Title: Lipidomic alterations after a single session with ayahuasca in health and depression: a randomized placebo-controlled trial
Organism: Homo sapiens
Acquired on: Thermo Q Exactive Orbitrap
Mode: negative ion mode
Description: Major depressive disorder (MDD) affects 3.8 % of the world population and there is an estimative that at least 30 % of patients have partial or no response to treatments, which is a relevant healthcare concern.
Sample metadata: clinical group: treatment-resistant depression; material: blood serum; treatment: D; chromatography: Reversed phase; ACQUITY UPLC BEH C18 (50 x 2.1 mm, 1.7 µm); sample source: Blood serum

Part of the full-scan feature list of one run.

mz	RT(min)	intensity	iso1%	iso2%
194.9887	12.54	2.4e5	-	-
239.2017	12.54	1.4e5	-	-
127.0764	12.55	3.6e5	-	-
355.2853	12.55	3.1e5	-	-
465.9865	12.55	2.0e5	-	-
383.3167	12.55	2.0e5	-	-
314.1684	12.55	1.9e5	-	-
186.0312	12.55	1.8e5	-	-
227.0537	12.57	2.7e5	-	-
321.1554	12.57	2.5e5	-	-
101.0608	12.57	2.3e5	-	-
267.2328	12.57	2.1e5	-	-
318.1637	12.57	1.6e5	-	-
431.2650	12.57	1.6e5	-	-
467.3127	12.58	3.5e5	-	-
459.2236	12.58	2.3e5	-	-
369.2645	12.58	2.2e5	-	-
277.1295	12.58	2.2e5	-	-
247.1186	12.58	2.1e5	-	-
405.2491	12.58	2.0e5	-	-
253.1434	12.58	1.9e5	-	-
259.0822	12.58	1.8e5	-	-
280.9787	12.58	1.7e5	-	-
327.1906	12.59	3.7e5	-	-
255.1604	12.59	2.8e5	-	-
387.2388	12.59	2.3e5	-	-
343.0369	12.59	2.3e5	-	-
387.2752	12.59	2.2e5	-	-
275.1140	12.59	2.0e5	-	-
469.1578	12.59	1.9e5	-	-
413.2909	12.59	1.8e5	-	-
424.3877	12.59	1.6e5	-	-
305.1758	12.60	3.7e5	-	-
385.2232	12.60	2.6e5	-	-
353.1994	12.60	2.4e5	-	-
320.1099	12.60	2.2e5	-	-
167.9317	12.60	2.2e5	-	-
279.1636	12.60	2.0e5	-	-
283.1184	12.61	2.8e5	-	-
149.0607	12.61	1.9e5	-	-
362.9817	12.61	1.9e5	-	-
328.1839	12.63	2.4e5	-	-
422.2053	12.63	2.3e5	-	-
131.0713	12.64	2.3e5	-	-
357.2283	12.64	2.3e5	-	-
397.2448	12.64	2.0e5	-	-
153.0226	12.64	1.9e5	-	-
341.2229	12.64	1.7e5	-	-
317.1243	12.64	1.6e5	-	-
217.0136	12.65	3.0e5	-	-
299.1133	12.65	2.1e5	-	-
358.9617	12.65	2.0e5	-	-
379.1976	12.65	1.9e5	-	-
501.3068	12.65	1.8e5	-	-
395.1837	12.66	2.7e5	-	-
313.2021	12.66	1.9e5	-	-
282.2521	12.66	1.8e5	-	-
545.2962	12.66	1.8e5	-	-
309.1739	12.67	4.2e5	-	-
473.2809	12.67	3.9e5	-	-
451.2105	12.67	3.7e5	-	-
520.2799	12.67	3.6e5	-	-
381.1684	12.67	3.2e5	-	-
467.3737	12.67	2.6e5	-	-
280.0402	12.67	2.4e5	-	-
531.3170	12.67	2.3e5	-	-
101.0608	12.67	2.3e5	-	-
436.1822	12.67	2.3e5	-	-
211.0976	12.67	2.2e5	-	-
397.1996	12.67	2.2e5	-	-
422.3022	12.67	2.2e5	-	-
409.4050	12.67	2.2e5	-	-
424.1797	12.67	2.1e5	-	-
427.2337	12.67	2.1e5	-	-
405.2857	12.69	2.6e5	-	-
117.0557	12.69	2.5e5	-	-
536.2710	12.69	2.4e5	-	-
461.2754	12.69	2.2e5	-	-
420.1875	12.69	2.2e5	-	-
397.2242	12.69	2.1e5	-	-
347.2076	12.69	2.0e5	-	-
531.2812	12.69	1.8e5	-	-
323.1686	12.69	1.7e5	-	-
329.1969	12.70	2.4e5	-	-
467.3124	12.71	3.5e5	-	-
245.1757	12.71	2.4e5	-	-
241.0712	12.71	2.3e5	-	-
369.1913	12.71	1.9e5	-	-
561.2889	12.71	1.8e5	-	-
207.0662	12.71	1.7e5	-	-
353.1733	12.72	3.1e5	-	-
357.1561	12.72	2.7e5	-	-
424.3880	12.72	2.6e5	-	-
438.1979	12.72	2.3e5	-	-
233.1030	12.72	2.2e5	-	-
129.0306	12.72	1.9e5	-	-
126.9050	12.73	2.5e5	-	-
381.1321	12.73	2.5e5	-	-
351.2518	12.73	2.2e5	-	-
341.1604	12.73	2.0e5	-	-
501.2705	12.73	1.9e5	-	-
387.2755	12.73	1.7e5	-	-
443.2282	12.75	2.0e5	-	-
410.1623	12.76	3.7e5	-	-
135.0452	12.76	2.3e5	-	-
477.2701	12.76	2.1e5	-	-
425.1949	12.76	2.0e5	-	-
360.0167	12.77	2.6e5	-	-
201.1496	12.77	2.0e5	-	-
409.3320	12.77	2.0e5	-	-
465.1899	12.77	1.7e5	-	-
341.2066	12.77	1.6e5	-	-
380.1569	12.78	2.3e5	-	-
392.1562	12.80	2.3e5	-	-
281.1748	12.80	1.6e5	-	-
419.2650	12.80	1.6e5	-	-
315.2539	12.80	1.5e5	-	-
396.1463	12.81	3.5e5	-	-
337.1422	12.81	3.1e5	-	-
253.1436	12.81	2.5e5	-	-
439.2101	12.81	1.9e5	-	-
313.2746	12.81	1.9e5	-	-
275.1138	12.81	1.8e5	-	-
498.1703	12.81	1.8e5	-	-
264.1606	12.81	1.6e5	-	-
541.3227	12.82	4.0e5	-	-
478.2294	12.82	3.7e5	-	-
411.1789	12.82	3.2e5	-	-
467.2054	12.82	3.0e5	-	-
397.1620	12.82	2.8e5	-	-
355.1763	12.82	2.1e5	-	-
295.1313	12.82	2.0e5	-	-
371.2798	12.82	1.9e5	-	-
149.0607	12.82	1.7e5	-	-
537.4888	12.82	1.7e5	-	-
182.9499	12.83	2.0e5	-	-
137.0608	12.83	2.0e5	-	-
110.9758	12.83	1.9e5	-	-
341.2228	12.83	1.9e5	-	-
204.0263	12.83	1.7e5	-	-
341.1371	12.86	3.5e5	-	-
286.9690	12.86	2.1e5	-	-
363.1217	12.86	2.1e5	-	-
470.2787	12.86	1.9e5	-	-
369.1911	12.86	1.9e5	-	-
434.2031	12.86	1.9e5	-	-
422.2045	12.86	1.9e5	-	-
525.2470	12.86	1.8e5	-	-
469.2212	12.86	1.7e5	-	-
361.9892	12.86	1.6e5	-	-
323.1265	12.87	3.1e5	-	-
437.1949	12.87	2.7e5	-	-
220.9809	12.87	2.3e5	-	-
369.1277	12.88	3.7e5	-	-
200.1737	12.88	2.3e5	-	-
340.2936	12.88	1.9e5	-	-
411.2152	12.88	1.7e5	-	-
407.1476	12.88	1.7e5	-	-
459.2236	12.88	1.7e5	-	-
473.2803	12.89	2.7e5	-	-
167.0712	12.89	1.9e5	-	-
257.2394	12.89	1.8e5	-	-
279.1004	12.90	2.9e5	-	-
151.0400	12.90	2.6e5	-	-
667.5986	12.90	1.8e5	-	-
413.3271	12.90	1.7e5	-	-
325.1421	12.92	3.0e5	-	-
453.1895	12.92	2.0e5	-	-
253.1077	12.92	1.7e5	-	-
469.1576	12.92	1.6e5	-	-
395.1478	12.93	2.1e5	-	-
357.1320	12.93	1.9e5	-	-
295.0953	12.94	3.1e5	-	-
447.2232	12.94	2.2e5	-	-
323.0902	12.94	2.0e5	-	-
311.1500	12.94	2.0e5	-	-
361.0121	12.94	1.7e5	-	-
150.0018	12.94	1.6e5	-	-
208.0155	12.94	1.6e5	-	-
369.1683	12.94	1.4e5	-	-
155.9111	12.95	2.4e5	-	-
459.3267	12.95	2.3e5	-	-
179.9555	12.95	2.2e5	-	-
421.1634	12.95	1.8e5	-	-
351.1215	12.96	3.7e5	-	-
309.1111	12.96	3.7e5	-	-
519.1488	12.96	2.8e5	-	-
211.0976	12.96	2.0e5	-	-
204.0264	12.96	1.5e5	-	-
206.9745	12.98	3.8e5	-	-
381.2046	12.98	2.3e5	-	-
367.1164	12.98	2.0e5	-	-
325.2009	12.98	1.7e5	-	-
307.0955	12.99	4.4e5	-	-
108.9965	12.99	3.2e5	-	-
424.1797	12.99	2.3e5	-	-
509.2521	12.99	2.3e5	-	-
311.2227	12.99	2.1e5	-	-
166.0873	12.99	1.8e5	-	-
200.9048	13.00	3.2e5	-	-
144.8696	13.00	2.9e5	-	-
321.1111	13.00	2.8e5	-	-
351.1578	13.00	2.7e5	-	-
293.1161	13.00	2.2e5	-	-
399.2750	13.00	2.0e5	-	-
357.1560	13.00	1.9e5	-	-
339.1214	13.00	1.8e5	-	-
452.2137	13.00	1.7e5	-	-
422.3020	13.00	1.6e5	-	-
409.1634	13.01	4.4e5	-	-
423.1791	13.01	3.7e5	-	-
157.9082	13.01	2.4e5	-	-
146.8667	13.01	2.2e5	-	-
357.2282	13.01	2.1e5	-	-
391.1531	13.01	2.0e5	-	-
455.2052	13.01	2.0e5	-	-
457.2446	13.01	1.8e5	-	-
486.3092	13.01	1.8e5	-	-
361.9890	13.01	1.7e5	-	-
327.2177	13.01	1.7e5	-	-
377.1374	13.01	1.7e5	-	-
439.2106	13.01	1.6e5	-	-
349.1421	13.02	3.5e5	-	-
517.3007	13.02	2.2e5	-	-
395.1838	13.04	3.0e5	-	-
337.1060	13.04	2.4e5	-	-
399.2024	13.04	1.7e5	-	-
165.0669	13.04	1.7e5	-	-
484.3124	13.05	4.1e5	-	-
383.1435	13.05	3.6e5	-	-
335.2358	13.05	2.4e5	-	-
367.1342	13.05	1.8e5	-	-
438.1984	13.05	1.5e5	-	-
173.0041	13.06	4.0e5	-	-
335.1266	13.06	2.9e5	-	-
361.2233	13.06	2.0e5	-	-
409.1997	13.06	1.4e5	-	-
197.9302	13.07	3.6e5	-	-
173.8856	13.07	3.6e5	-	-
230.9146	13.07	3.4e5	-	-
259.0823	13.07	3.2e5	-	-
397.1996	13.07	2.5e5	-	-
255.0876	13.07	2.4e5	-	-
293.0799	13.08	2.6e5	-	-
363.1575	13.08	1.9e5	-	-
182.9885	13.08	1.9e5	-	-
177.9056	13.08	1.8e5	-	-
317.1242	13.10	2.4e5	-	-
367.2615	13.10	2.1e5	-	-
197.0818	13.10	1.7e5	-	-
295.8200	13.10	1.6e5	-	-
277.9362	13.11	2.6e5	-	-
343.2122	13.11	2.0e5	-	-
492.2459	13.11	1.9e5	-	-
341.1606	13.11	1.8e5	-	-
204.9936	13.12	4.2e5	-	-
433.2081	13.12	2.4e5	-	-
309.1726	13.12	2.4e5	-	-
247.1185	13.12	2.3e5	-	-
125.0608	13.12	2.2e5	-	-
494.2243	13.13	3.5e5	-	-
491.2450	13.13	2.9e5	-	-
561.2875	13.13	2.5e5	-	-
552.2660	13.13	2.1e5	-	-
116.9286	13.14	4.4e5	-	-
100.9336	13.14	4.1e5	-	-
478.2289	13.14	2.1e5	-	-
417.3220	13.14	2.0e5	-	-
150.0018	13.14	1.9e5	-	-
373.2232	13.14	1.7e5	-	-
222.9520	13.15	4.3e5	-	-
489.2480	13.15	3.9e5	-	-
531.2833	13.15	2.7e5	-	-
561.3264	13.15	1.6e5	-	-
387.1659	13.17	2.6e5	-	-
445.2575	13.17	2.4e5	-	-
145.0869	13.17	2.3e5	-	-
141.0533	13.17	2.0e5	-	-
669.2958	13.17	1.8e5	-	-
468.3083	13.18	3.4e5	-	-
323.0212	13.18	3.1e5	-	-
127.0400	13.18	3.0e5	-	-
334.9173	13.18	3.0e5	-	-
125.0431	13.18	2.9e5	-	-
117.0557	13.18	2.9e5	-	-
340.9339	13.18	2.5e5	-	-
436.1822	13.18	2.1e5	-	-
391.1979	13.18	1.8e5	-	-
311.2591	13.18	1.8e5	-	-
209.0671	13.19	3.4e5	-	-
338.9371	13.19	3.2e5	-	-
159.9755	13.19	2.9e5	-	-
479.3228	13.19	2.9e5	-	-
231.1237	13.19	2.9e5	-	-
406.2885	13.19	2.8e5	-	-
547.3118	13.19	2.4e5	-	-
416.9203	13.20	2.8e5	-	-
206.9945	13.20	2.0e5	-	-
487.2907	13.20	1.8e5	-	-
390.0009	13.21	4.4e5	-	-
365.9561	13.21	2.7e5	-	-
241.0709	13.21	2.4e5	-	-
341.1963	13.21	2.2e5	-	-
523.9452	13.21	2.2e5	-	-
385.1866	13.21	2.0e5	-	-
250.9171	13.21	2.0e5	-	-
343.1400	13.21	2.0e5	-	-
551.0322	13.23	3.0e5	-	-
496.9259	13.23	2.9e5	-	-
522.9681	13.23	2.6e5	-	-
207.0662	13.23	2.3e5	-	-
158.0539	13.23	2.3e5	-	-
216.9881	13.23	2.2e5	-	-
433.2441	13.23	2.0e5	-	-
329.2335	13.23	2.0e5	-	-
379.1977	13.23	1.9e5	-	-
364.9787	13.24	3.6e5	-	-
441.9423	13.24	3.6e5	-	-
282.9755	13.24	2.3e5	-	-
258.0233	13.24	2.1e5	-	-
551.3438	13.24	1.8e5	-	-
419.2285	13.24	1.8e5	-	-
389.0765	13.25	3.7e5	-	-
187.0612	13.25	3.6e5	-	-
483.0015	13.25	3.2e5	-	-
301.0777	13.25	3.2e5	-	-
417.2495	13.25	2.9e5	-	-
475.2548	13.25	2.3e5	-	-
449.0977	13.25	2.2e5	-	-
220.9809	13.25	2.2e5	-	-
376.1956	13.25	2.0e5	-	-
203.0093	13.26	3.3e5	-	-
443.0453	13.26	2.7e5	-	-
196.9514	13.26	2.6e5	-	-
242.0281	13.26	2.6e5	-	-
283.1185	13.26	2.5e5	-	-
131.0713	13.26	2.4e5	-	-
255.0488	13.26	2.1e5	-	-
602.9738	13.27	3.9e5	-	-
547.9895	13.27	3.1e5	-	-
217.0170	13.27	3.1e5	-	-
241.0567	13.27	2.5e5	-	-
437.0269	13.27	2.4e5	-	-
401.1816	13.27	2.1e5	-	-
225.9945	13.29	3.3e5	-	-
376.9539	13.29	3.3e5	-	-
750.5437	13.29	2.7e5	-	-
244.0438	13.29	2.4e5	-	-
197.0821	13.29	2.3e5	-	-
258.9841	13.30	3.3e5	-	-
709.0208	13.30	3.2e5	-	-
678.9576	13.30	3.1e5	-	-
297.0078	13.30	2.5e5	-	-
203.0926	13.30	2.5e5	-	-
543.2839	13.30	2.0e5	-	-
440.9499	13.30	1.8e5	-	-
550.9204	13.30	1.8e5	-	-
623.9757	13.31	3.2e5	-	-
260.9813	13.31	2.9e5	-	-
396.9306	13.31	2.7e5	-	-
303.0399	13.31	2.7e5	-	-
546.0185	13.32	4.1e5	-	-
359.9391	13.32	3.9e5	-	-
199.0610	13.32	3.2e5	-	-
656.9668	13.32	3.0e5	-	-
122.0611	13.32	2.8e5	-	-
144.1110	13.32	2.6e5	-	-
367.9967	13.32	2.5e5	-	-
348.9661	13.32	2.4e5	-	-
327.1450	13.32	2.3e5	-	-
422.9904	13.32	2.1e5	-	-
506.9546	13.32	2.0e5	-	-
251.0537	13.32	1.9e5	-	-
355.1762	13.32	1.7e5	-	-
662.9727	13.32	1.6e5	-	-
208.9346	13.33	3.9e5	-	-
492.9613	13.33	3.4e5	-	-
224.0233	13.33	3.0e5	-	-
319.0338	13.33	2.9e5	-	-
141.0611	13.33	2.5e5	-	-
434.9811	13.33	2.2e5	-	-
264.1605	13.33	1.9e5	-	-
457.2446	13.33	1.6e5	-	-
169.0506	13.34	4.1e5	-	-
205.9619	13.34	3.5e5	-	-
523.3305	13.34	3.5e5	-	-
401.9993	13.34	3.4e5	-	-
613.0023	13.34	3.2e5	-	-
516.9346	13.34	2.6e5	-	-
684.5967	13.34	2.6e5	-	-
250.9814	13.34	2.5e5	-	-
361.2234	13.34	2.3e5	-	-
455.0136	13.34	2.2e5	-	-
473.2768	13.34	1.9e5	-	-
198.1134	13.34	1.9e5	-	-
399.2024	13.34	1.5e5	-	-
424.9520	13.36	4.4e5	-	-
558.9875	13.36	3.8e5	-	-
209.0043	13.36	3.7e5	-	-
402.9981	13.36	3.2e5	-	-
